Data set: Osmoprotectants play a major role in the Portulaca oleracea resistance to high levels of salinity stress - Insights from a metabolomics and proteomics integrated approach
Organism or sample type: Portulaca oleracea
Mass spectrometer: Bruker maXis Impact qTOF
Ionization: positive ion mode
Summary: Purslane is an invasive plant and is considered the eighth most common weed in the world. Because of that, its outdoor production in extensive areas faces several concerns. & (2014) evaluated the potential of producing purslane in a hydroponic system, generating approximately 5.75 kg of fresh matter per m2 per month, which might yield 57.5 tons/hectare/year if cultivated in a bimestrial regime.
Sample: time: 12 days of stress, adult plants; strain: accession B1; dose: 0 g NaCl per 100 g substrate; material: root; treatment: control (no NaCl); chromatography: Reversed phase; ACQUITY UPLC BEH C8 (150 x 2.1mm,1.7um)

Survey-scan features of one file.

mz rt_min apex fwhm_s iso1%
570.5 1.44 1.0e3 7 -
362.9 1.45 1.4e3 10 -
471.8 1.46 1.2e3 5 -
614.5 1.46 8.3e2 5 -
377.3 1.47 1.0e3 11 -
495.3 1.47 1.0e3 5 -
372.9 1.47 9.2e2 9 -
661.8 1.47 8.3e2 8 -
700.8 1.48 9.6e2 13 -
306.1 1.48 1.5e3 44 -
301.1 1.50 1.8e3 7 -
468.4 1.50 1.1e3 22 -
897.1 1.50 9.2e2 35 -
896.6 1.50 8.4e2 14 -
362.9 1.51 1.3e3 6 -
327.2 1.52 1.8e3 2 -
482.4 1.52 1.2e3 31 -
510.4 1.52 1.2e3 8 -
295.9 1.52 1.1e3 71 -
337.3 1.53 1.4e3 6 -
323.2 1.53 2.1e3 4 -
301.1 1.53 1.7e3 3 -
295.3 1.53 1.5e3 5 -
354.3 1.53 9.6e2 18 -
307.2 1.54 2.2e3 2 -
526.4 1.54 1.4e3 8 -
293.2 1.54 1.2e3 7 -
310.9 1.55 1.7e3 17 -
438.4 1.55 1.2e3 46 -
604.8 1.55 9.6e2 7 -
295.3 1.56 1.3e3 5 -
378.9 1.56 9.9e2 6 -
955.7 1.57 9.3e2 4 -
925.7 1.57 8.7e2 16 -
319.3 1.57 8.3e2 3 -
327.2 1.58 1.8e3 7 -
313.3 1.58 1.1e3 6 -
518.4 1.58 1.2e3 2 -
362.9 1.58 1.1e3 6 -
926.2 1.58 1.1e3 13 -
